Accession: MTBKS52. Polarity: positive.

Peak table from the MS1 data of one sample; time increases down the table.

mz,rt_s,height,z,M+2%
645.572,950,3.7e1,-,-
700.605,950,2.4e1,-,-
441.295,951,5.9e1,-,-
610.590,951,5.1e1,-,-
638.602,951,4.8e1,-,-
591.520,951,4.3e1,-,-
520.457,951,3.6e1,-,-
655.552,951,2.1e1,-,-
548.486,951,5.9e1,-,-
674.605,951,5.0e1,-,-
565.526,951,4.5e1,-,-
649.597,951,4.0e1,-,-
702.648,951,3.6e1,-,-
145.957,951,3.3e1,-,-
732.670,951,2.2e1,-,-
742.666,951,2.2e1,-,-
103.961,951,2.0e1,-,-
102.135,951,1.5e1,-,-
585.475,951,1.5e1,-,-
129.990,951,1.1e1,-,-
660.587,952,5.3e1,-,-
602.531,952,5.3e1,-,-
553.522,952,4.4e1,-,-
537.482,952,3.4e1,-,-
146.983,952,3.3e1,-,-
711.412,952,2.2e1,-,-
521.441,952,1.7e1,-,-
600.385,952,1.7e1,-,-
162.911,952,9.1e0,-,-
614.527,952,3.9e1,-,-
542.532,952,3.2e1,-,-
442.290,952,1.8e1,-,-
100.014,952,1.8e1,-,-
567.325,952,1.1e1,-,-
534.474,953,5.3e1,1,-
485.322,953,4.8e1,-,-
577.515,953,4.8e1,-,-
631.551,953,3.9e1,-,-
670.578,953,3.1e1,-,-
603.515,953,3.1e1,-,-
711.590,953,1.5e1,-,-
505.420,953,1.1e1,-,-
646.573,953,6.0e1,-,-
522.482,953,5.4e1,-,-
591.538,953,5.0e1,-,-
609.569,953,5.0e1,-,-
186.982,953,3.5e1,-,-
115.968,953,1.5e1,-,-
737.676,953,1.1e1,-,-
536.490,954,5.9e1,-,-
574.500,954,4.8e1,-,-
549.475,954,3.8e1,-,-
617.550,954,3.6e1,-,-
243.878,954,3.4e1,-,-
589.518,954,3.4e1,-,-
570.558,954,3.3e1,-,-
482.436,954,2.8e1,-,-
136.023,954,1.6e1,-,-
105.960,954,1.1e1,-,-
575.379,954,1.0e1,-,-
656.566,954,4.2e1,-,-
140.999,954,4.2e1,-,-
508.458,954,3.6e1,-,-
714.633,954,2.8e1,-,-
726.635,954,1.8e1,-,-
555.404,954,1.1e1,-,-
567.529,955,4.9e1,-,-
782.503,955,3.7e1,-,-
689.610,955,2.4e1,-,-
406.320,955,2.1e1,-,-
738.639,955,1.9e1,-,-
616.535,955,5.8e1,1,-
638.616,955,4.9e1,-,-
688.624,955,4.2e1,-,-
696.614,955,2.4e1,-,-
664.621,956,5.4e1,-,-
628.523,956,3.6e1,-,-
601.525,956,3.2e1,-,-
450.350,956,1.5e1,-,-
605.534,956,5.0e1,-,-
546.477,956,3.3e1,-,-
639.613,956,3.3e1,-,-
555.529,956,3.2e1,-,-
814.446,956,2.9e1,-,-
494.433,956,2.5e1,-,-
515.324,956,2.2e1,-,-
642.545,957,4.2e1,-,-
675.602,957,2.8e1,-,-
659.592,957,2.6e1,-,-
783.523,957,2.3e1,-,-
217.106,957,1.9e1,-,-
226.951,957,1.7e1,-,-
729.643,957,1.4e1,-,-
495.450,957,1.3e1,-,-
524.489,957,6.2e1,-,-
522.470,957,4.5e1,-,-
560.487,957,4.0e1,-,-
354.359,957,1.3e1,-,-
581.546,958,5.5e1,-,-
603.522,958,3.5e1,-,-
285.287,958,3.4e1,-,-
436.348,958,2.3e1,-,-
611.439,958,2.2e1,-,-
500.495,958,1.9e1,-,-
442.303,958,1.9e1,-,-
595.554,958,5.0e1,-,-
215.122,958,1.9e1,-,-
680.637,959,3.9e1,-,-
665.619,959,3.7e1,-,-
141.985,959,3.4e1,-,-
223.989,959,2.2e1,-,-
115.972,959,1.4e1,-,-
501.333,959,1.1e1,-,-
646.586,959,5.7e1,-,-
600.375,959,4.4e1,-,-
520.464,959,3.3e1,-,-
693.650,959,3.2e1,-,-
569.543,959,3.0e1,-,-
525.491,959,2.9e1,-,-
643.546,959,2.5e1,-,-
497.462,959,1.8e1,-,-
499.474,959,1.6e1,-,-
102.081,959,1.5e1,-,-
397.278,960,5.7e1,-,-
617.383,960,4.6e1,1,-
565.518,960,4.6e1,-,-
572.489,960,2.9e1,-,-
273.164,960,2.8e1,-,-
612.621,960,2.4e1,-,-
746.657,960,2.1e1,-,-
383.254,960,2.0e1,-,-
573.476,960,2.0e1,-,-
633.366,960,2.0e1,-,-
937.527,960,1.7e1,-,-
616.359,960,1.5e1,-,-
641.547,960,2.8e1,-,-
671.571,960,2.2e1,-,-
507.440,960,1.7e1,-,-
536.489,961,5.5e1,-,-
690.638,961,4.8e1,1,-
600.510,961,3.7e1,-,-
659.581,961,3.2e1,-,-
482.446,961,2.2e1,-,-
570.459,961,1.9e1,-,-
593.545,961,5.5e1,-,-
546.471,961,3.7e1,-,-
139.991,962,6.0e1,-,-
660.595,962,5.7e1,1,-
184.983,962,5.3e1,-,-
704.633,962,3.8e1,-,-
692.655,962,3.8e1,-,-
542.532,962,3.3e1,-,-
539.512,962,3.1e1,-,-
572.474,962,2.8e1,-,-
555.540,962,2.8e1,-,-
681.619,962,2.6e1,-,-
541.512,962,2.6e1,-,-
511.468,962,1.9e1,-,-
102.134,962,1.8e1,-,-
136.026,962,1.7e1,-,-
517.409,962,1.3e1,-,-
791.457,962,1.3e1,-,-
591.529,962,4.9e1,-,-
645.555,962,3.9e1,-,-
182.960,962,2.5e1,-,-
570.558,963,3.8e1,-,-
575.493,963,3.8e1,-,-
186.149,963,1.1e1,-,-
633.574,964,4.4e1,-,-
635.582,964,4.2e1,-,-
672.591,964,3.9e1,-,-
572.486,964,3.5e1,-,-
691.629,964,2.7e1,-,-
142.989,964,1.5e1,-,-
526.501,964,5.7e1,-,-
638.617,964,5.5e1,-,-
609.575,964,5.1e1,-,-
678.638,964,4.9e1,-,-
512.487,964,3.7e1,-,-
498.467,964,3.0e1,-,-
229.136,964,2.6e1,-,-
540.516,965,5.7e1,-,-
184.987,965,5.1e1,-,-
670.578,965,3.9e1,-,-
628.537,965,3.5e1,-,-
712.624,965,2.2e1,-,-
698.613,965,2.2e1,-,-
641.534,965,2.2e1,-,-
599.500,965,1.6e1,-,-
603.376,965,1.1e1,-,-
536.482,965,5.1e1,-,-
700.619,965,4.1e1,-,-
688.620,965,3.8e1,-,-
718.683,965,2.6e1,-,-
703.630,965,2.3e1,-,-
101.514,965,1.4e1,-,-
787.654,965,1.3e1,-,-
610.586,966,6.1e1,-,-
524.475,966,5.1e1,-,-
583.556,966,3.7e1,-,-
